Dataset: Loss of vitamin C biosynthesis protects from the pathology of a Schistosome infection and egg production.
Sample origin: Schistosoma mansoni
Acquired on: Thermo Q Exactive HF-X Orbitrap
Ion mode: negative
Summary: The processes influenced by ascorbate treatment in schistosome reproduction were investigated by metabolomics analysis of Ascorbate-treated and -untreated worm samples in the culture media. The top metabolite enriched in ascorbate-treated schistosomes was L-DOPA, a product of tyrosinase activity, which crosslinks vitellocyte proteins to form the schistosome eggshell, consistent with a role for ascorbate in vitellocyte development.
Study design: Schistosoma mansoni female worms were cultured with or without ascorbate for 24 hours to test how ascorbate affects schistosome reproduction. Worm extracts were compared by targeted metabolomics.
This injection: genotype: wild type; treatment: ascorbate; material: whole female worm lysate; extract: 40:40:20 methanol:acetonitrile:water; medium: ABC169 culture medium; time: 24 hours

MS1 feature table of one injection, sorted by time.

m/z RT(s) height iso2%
300.492 67 2.1e6 -
284.177 67 2.0e6 -
641.420 67 2.0e6 -
327.254 67 1.9e6 -
417.211 67 1.8e6 -
281.212 67 1.6e6 -
313.275 67 1.5e6 -
241.223 67 1.5e6 -
77.887 67 1.3e6 -
337.185 67 1.1e6 -
332.174 68 2.6e6 -
466.307 68 2.3e6 -
250.153 68 2.1e6 -
337.206 68 2.1e6 -
455.268 68 2.0e6 -
291.161 68 2.0e6 -
256.309 68 1.9e6 -
258.240 68 1.8e6 -
395.390 68 1.5e6 -
269.131 68 1.1e6 -
77.875 68 1.1e6 -
411.242 69 2.5e6 -
267.197 69 2.3e6 -
311.259 69 2.2e6 -
287.223 69 2.0e6 -
341.270 69 2.0e6 -
327.218 69 1.9e6 -
381.374 69 1.9e6 -
256.357 69 1.9e6 -
792.555 69 1.8e6 -
254.116 69 1.6e6 -
341.233 69 1.6e6 -
240.063 69 1.5e6 -
323.259 69 1.3e6 -
77.876 69 1.1e6 -
77.830 69 1.0e6 -
285.244 70 2.4e6 -
764.523 70 2.2e6 -
299.027 70 2.1e6 -
193.087 70 2.0e6 -
168.147 70 1.9e6 -
317.251 70 1.9e6 -
257.176 70 1.5e6 -
868.607 70 1.3e6 -
794.571 70 1.3e6 -
285.135 70 1.3e6 -
250.145 70 1.2e6 -
335.296 70 1.2e6 -
766.539 71 2.5e6 -
313.202 71 1.7e6 -
343.286 71 8.5e5 -
299.202 72 1.2e6 -
818.592 72 1.2e6 -
181.160 73 2.4e6 -
909.551 73 2.4e6 -
863.565 73 2.3e6 -
883.535 73 2.3e6 -
253.181 73 2.2e6 -
300.939 73 2.0e6 -
833.519 73 1.9e6 -
822.565 73 1.9e6 -
283.155 73 1.7e6 -
397.307 73 1.7e6 -
299.187 73 1.7e6 -
285.171 73 1.5e6 -
167.038 73 1.3e6 -
369.301 73 1.3e6 -
164.072 73 1.1e6 -
273.207 73 9.5e5 -
98.396 73 7.5e5 -
153.128 73 7.3e5 -
239.165 74 2.2e6 -
220.098 74 2.2e6 -
269.176 74 2.1e6 -
329.234 74 2.0e6 -
245.140 74 1.6e6 -
237.150 74 1.5e6 -
267.160 74 1.5e6 -
265.181 74 1.4e6 -
365.118 74 1.0e6 -
808.514 74 9.9e5 -
335.223 74 9.6e5 -
139.076 74 9.6e5 -
255.124 76 2.5e6 -
820.550 76 2.3e6 -
273.135 76 1.9e6 -
165.092 76 1.5e6 -
111.081 76 1.3e6 -
259.155 76 1.3e6 -
287.187 76 1.3e6 -
231.160 76 1.2e6 -
267.145 76 1.1e6 -
195.103 76 1.0e6 -
255.216 76 9.7e5 -
912.571 76 9.4e5 -
742.467 76 9.2e5 -
267.124 76 7.8e5 -
125.097 77 2.6e6 -
221.082 77 2.3e6 -
243.160 77 2.2e6 -
187.007 77 2.2e6 -
179.071 77 1.8e6 -
794.535 77 1.8e6 -
87.009 77 1.5e6 -
271.192 77 1.5e6 -
217.145 77 1.2e6 -
275.150 77 6.5e5 -
207.103 77 5.7e5 -
153.056 78 2.3e6 -
528.309 78 2.2e6 -
183.103 78 2.1e6 -
462.299 78 2.0e6 -
241.108 78 1.8e6 -
213.113 78 1.7e6 -
191.108 78 1.5e6 -
225.113 78 1.3e6 -
225.077 78 1.3e6 -
194.082 78 1.3e6 -
213.077 78 1.1e6 -
211.098 78 1.1e6 -
216.168 78 1.1e6 -
183.066 78 7.7e5 -
125.061 78 6.7e5 -
75.009 78 5.9e5 -
195.066 79 2.4e6 -
203.129 79 2.0e6 -
506.325 79 1.8e6 -
229.156 79 1.8e6 -
203.093 79 1.6e6 -
391.286 79 1.6e6 -
97.066 79 1.6e6 -
217.108 79 1.3e6 -
452.278 79 1.3e6 -
409.236 79 1.2e6 -
153.092 79 1.2e6 -
107.050 79 1.2e6 -
229.108 79 1.1e6 -
73.029 79 1.0e6 -
315.181 79 9.1e5 -
224.166 79 8.0e5 -
111.045 79 6.8e5 -
181.087 79 5.7e5 -
135.016 80 2.2e6 -
159.066 80 1.9e6 -
247.119 80 1.3e6 -
217.119 80 1.1e6 -
113.024 80 9.6e5 -
143.035 80 8.9e5 -
145.051 80 7.1e5 -
166.023 81 3.6e5 -
102.056 82 1.9e6 -
169.098 82 1.5e6 -
85.029 82 4.6e5 -
461.182 82 4.0e5 -
606.378 82 4.0e5 -
244.131 82 3.5e5 -
865.580 82 3.3e5 -
165.056 82 3.1e5 -
842.587 82 3.1e5 -
446.190 82 2.4e5 -
365.343 82 2.4e5 -
308.268 82 2.3e5 -
181.054 82 2.1e5 -
217.003 82 2.1e5 -
156.991 83 1.8e6 -
239.033 83 8.6e5 -
894.622 83 4.5e5 -
892.608 83 4.3e5 -
819.596 83 4.1e5 -
125.024 83 4.0e5 -
844.607 83 3.9e5 -
867.595 83 3.4e5 -
417.322 83 3.4e5 -
94.030 83 3.3e5 -
766.540 83 2.7e5 -
696.315 83 2.6e5 -
337.311 83 2.2e5 -
159.030 83 2.2e5 -
156.067 83 2.0e5 -
74.025 85 4.3e5 -
96.970 85 3.2e5 -
101.026 85 2.2e5 -
283.178 86 4.3e5 -
205.124 86 2.1e5 -
132.868 87 7.3e5 -
105.960 87 3.2e5 -
201.026 87 3.0e5 -
256.162 87 2.7e5 -
152.043 87 2.0e5 -
205.105 87 2.0e5 -
259.137 87 1.3e5 -
101.024 88 2.4e6 -
239.077 88 8.3e5 -
124.040 89 2.0e6 -
415.306 89 1.9e5 -
88.042 89 1.3e5 -
105.019 90 2.3e5 -
283.273 91 3.3e5 -
116.035 91 3.0e5 -
177.040 91 1.7e5 -
